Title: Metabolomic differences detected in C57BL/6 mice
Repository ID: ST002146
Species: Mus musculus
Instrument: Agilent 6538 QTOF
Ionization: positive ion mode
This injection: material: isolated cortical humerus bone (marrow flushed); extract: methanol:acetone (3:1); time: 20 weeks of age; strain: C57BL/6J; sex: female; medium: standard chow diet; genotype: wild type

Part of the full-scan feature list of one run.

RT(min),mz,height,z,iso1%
22.55,693.843,2.1e3,-,-
22.55,394.876,1.9e3,-,-
22.55,804.829,1.4e3,-,-
22.55,971.734,1.4e3,-,-
22.57,184.883,6.9e3,1,20
22.57,245.133,3.5e3,-,-
22.57,682.803,2.1e3,-,-
22.57,282.277,2.0e3,-,-
22.59,188.026,2.5e3,-,-
22.59,369.258,2.0e3,-,-
22.59,303.135,2.0e3,-,-
22.59,252.871,1.8e3,-,-
22.59,767.773,1.6e3,-,-
22.59,161.106,1.5e3,-,-
22.59,329.226,1.4e3,-,-
22.61,447.901,4.2e3,-,-
22.61,666.822,3.0e3,-,-
22.61,369.880,2.7e3,-,-
22.61,240.171,1.5e3,-,-
22.64,573.840,2.7e3,-,-
22.64,116.102,2.4e3,-,-
22.64,641.833,2.3e3,-,-
22.64,412.844,2.1e3,-,-
22.64,438.187,2.0e3,-,-
22.64,505.852,1.9e3,-,-
22.66,336.918,7.3e3,-,-
22.66,505.860,2.3e3,-,-
22.66,153.120,1.8e3,-,-
22.66,113.105,1.4e3,-,-
22.68,336.925,6.0e3,-,-
22.68,284.907,4.0e3,-,-
22.68,557.874,2.6e3,-,-
22.68,394.883,2.0e3,-,-
22.68,480.834,1.8e3,-,-
22.68,413.261,1.5e3,-,-
22.71,379.913,2.9e3,-,-
22.71,106.955,2.3e3,-,-
22.71,489.882,2.2e3,-,-
22.71,163.130,1.8e3,-,-
22.71,260.942,1.7e3,-,-
